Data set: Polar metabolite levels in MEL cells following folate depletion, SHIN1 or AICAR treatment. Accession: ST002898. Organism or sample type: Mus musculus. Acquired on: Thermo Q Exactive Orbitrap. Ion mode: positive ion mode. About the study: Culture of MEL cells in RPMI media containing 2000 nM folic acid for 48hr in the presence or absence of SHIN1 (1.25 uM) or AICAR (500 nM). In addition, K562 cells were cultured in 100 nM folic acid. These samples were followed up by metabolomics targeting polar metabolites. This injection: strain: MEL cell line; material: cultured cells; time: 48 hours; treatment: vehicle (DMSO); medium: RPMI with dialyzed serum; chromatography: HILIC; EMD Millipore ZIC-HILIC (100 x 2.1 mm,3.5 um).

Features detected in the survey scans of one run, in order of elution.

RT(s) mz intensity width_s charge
515 358.054 2.6e5 8 -
515 142.050 2.5e5 18 -
515 372.057 2.4e5 7 -
515 170.045 2.4e5 14 -
515 244.191 2.4e5 11 -
517 294.082 1.0e6 9 1
517 307.083 8.0e5 8 -
517 290.056 7.3e5 6 -
517 318.082 3.3e5 19 -
517 258.060 2.8e5 11 -
517 312.038 2.7e5 7 -
518 208.046 2.2e6 9 -
518 230.027 2.0e6 11 -
518 184.108 2.0e6 14 -
518 203.053 2.0e6 9 -
518 129.018 1.9e6 9 -
518 180.087 1.8e6 32 -
518 194.103 1.8e6 25 -
518 210.061 1.5e6 9 -
518 232.043 1.5e6 11 -
518 238.092 1.3e6 14 -
518 198.098 1.3e6 9 -
518 183.077 1.1e6 14 -
518 220.082 1.0e6 23 -
518 164.056 9.7e5 11 -
518 176.092 9.6e5 20 -
518 209.077 8.7e5 11 -
518 244.093 8.5e5 14 -
518 143.082 8.4e5 23 -
518 230.077 7.1e5 11 -
518 177.051 6.7e5 9 -
518 276.072 6.6e5 20 -
518 118.050 6.6e5 30 -
518 215.067 5.9e5 25 -
518 189.051 5.2e5 11 -
518 212.056 4.8e5 14 -
518 236.113 4.6e5 11 -
518 171.040 4.6e5 25 -
518 228.090 4.6e5 11 -
518 212.085 4.5e5 14 -
518 230.066 4.4e5 30 -
518 117.018 4.2e5 11 -
518 259.045 4.2e5 9 -
518 241.035 3.9e5 9 -
518 292.103 3.9e5 10 -
518 342.120 3.7e5 7 -
518 246.061 3.1e5 25 -
518 212.104 2.8e5 16 -
518 312.093 2.8e5 11 -
518 252.072 2.7e5 6 -
518 213.094 2.5e5 11 -
519 274.092 1.7e6 8 1
519 360.140 6.7e5 13 1
519 268.104 4.0e5 24 -
519 299.038 3.4e5 9 -
519 373.106 2.5e5 7 -
520 338.342 2.0e6 27 1
520 275.088 1.6e6 28 1
520 401.215 1.6e6 14 1
520 314.085 1.0e6 8 -
520 230.114 1.0e6 14 -
520 172.061 9.4e5 14 -
520 191.103 8.3e5 14 -
520 260.172 7.3e5 11 -
520 207.098 4.3e5 16 -
520 256.043 4.2e5 10 -
520 124.073 3.6e5 14 -
520 375.199 3.5e5 17 -
520 237.108 3.4e5 16 -
520 297.070 3.4e5 19 -
520 402.145 3.3e5 9 -
520 216.581 3.3e5 7 -
520 401.124 3.1e5 6 -
520 373.208 2.5e5 16 -
520 250.051 2.5e5 9 -
520 131.082 2.4e5 20 -
521 412.118 3.9e5 11 1
522 74.060 1.7e6 14 -
522 107.066 1.2e6 16 -
522 213.087 9.2e5 14 -
522 78.067 7.6e5 16 -
524 218.114 2.0e6 16 -
524 432.155 9.3e5 12 -
527 110.071 1.6e6 14 -
527 118.079 1.0e6 14 -
527 332.147 9.5e5 11 -
527 310.113 4.5e5 9 -
527 164.085 4.1e5 11 -
527 86.096 3.4e5 11 -
527 129.139 2.9e5 18 -
527 157.074 2.5e5 9 -
527 414.065 2.4e5 9 -
529 251.124 1.1e6 11 -
529 333.086 6.5e5 11 -
529 258.071 4.7e5 6 -
530 402.133 2.0e6 20 1
531 401.137 5.4e5 20 -
531 258.064 4.4e5 16 -
531 468.155 3.9e5 8 -
531 504.134 2.7e5 11 -
534 258.137 1.3e6 9 -
534 132.060 1.2e6 11 -
534 296.098 5.4e5 14 -
534 344.073 5.0e5 10 -
534 270.111 3.7e5 11 -
534 318.077 3.6e5 17 -
534 538.199 3.4e5 11 -
534 524.203 3.0e5 5 -
534 334.089 2.5e5 5 -
536 283.110 1.8e6 15 1
536 698.266 9.5e5 14 -
536 343.153 5.2e5 23 -
536 305.084 4.5e5 9 -
536 396.158 4.3e5 8 -
536 364.090 3.1e5 11 -
537 261.605 1.8e6 9 -
537 397.154 1.1e6 10 -
537 261.172 7.9e5 16 -
537 261.179 4.9e5 18 -
538 537.196 2.0e6 10 -
538 258.084 1.4e6 8 -
538 281.095 1.2e6 20 -
538 132.061 1.2e6 11 -
538 523.200 9.4e5 10 -
538 469.199 9.3e5 10 -
538 98.984 8.6e5 14 -
538 432.144 8.2e5 9 -
538 105.110 7.5e5 14 -
538 386.169 7.1e5 9 -
538 133.063 7.0e5 16 -
538 71.073 6.4e5 7 -
538 269.095 4.6e5 12 -
538 166.063 3.4e5 16 -
538 256.108 3.0e5 9 -
538 260.136 2.7e5 9 -
538 294.109 2.7e5 9 -
538 321.106 2.5e5 9 -
539 296.066 2.0e6 16 1
540 363.086 1.4e6 15 -
540 258.224 1.3e6 12 -
540 275.088 9.2e5 9 -
540 446.160 8.8e5 17 -
540 380.112 8.6e5 14 -
540 258.076 6.8e5 7 -
540 83.060 6.1e5 18 -
540 440.061 5.0e5 16 -
540 132.025 4.1e5 18 -
540 445.163 3.2e5 9 -
540 398.158 2.9e5 9 -
540 134.072 2.8e5 11 -
543 159.077 8.1e5 14 -
543 258.151 3.9e5 17 -
543 309.130 2.8e5 9 -
543 124.087 2.6e5 43 -
543 198.124 2.4e5 11 -
543 364.080 2.4e5 18 -
545 119.045 1.9e6 14 -
545 193.083 6.4e5 9 -
545 405.209 6.0e5 11 -
545 173.056 5.1e5 11 -
545 218.114 4.7e5 14 -
545 230.096 3.4e5 9 -
547 252.144 2.0e6 47 1
547 189.051 9.3e5 14 -
547 277.103 8.4e5 11 1
547 171.040 5.5e5 11 -
547 398.111 3.8e5 10 -
547 157.080 3.6e5 14 -
547 172.116 2.7e5 9 -
547 118.066 2.7e5 41 -
547 333.094 2.6e5 10 -
547 131.082 2.6e5 11 -
547 278.087 2.5e5 14 -
549 320.091 2.2e6 14 -
549 329.146 1.9e6 13 1
549 223.048 1.1e6 11 -
549 123.041 1.0e6 30 -
549 125.071 5.0e5 16 -
549 234.077 4.4e5 16 -
549 143.045 3.3e5 11 -
549 144.983 3.1e5 14 -
549 374.131 3.0e5 13 -
549 154.045 2.9e5 43 -
549 233.113 2.9e5 9 -
549 304.114 2.7e5 8 -
550 377.203 2.8e5 14 1
552 220.075 2.0e6 14 1
552 154.100 8.6e5 11 -
552 201.051 4.5e5 16 -
552 342.073 3.3e5 13 -
552 95.061 3.1e5 23 -
552 103.050 2.8e5 11 -
552 248.035 2.8e5 14 -
552 74.060 2.6e5 41 -
554 147.082 1.2e6 14 -
554 130.054 8.7e5 14 -
554 197.092 7.2e5 41 -
554 358.164 5.7e5 11 1
554 189.124 4.5e5 14 -
554 151.048 4.1e5 11 -
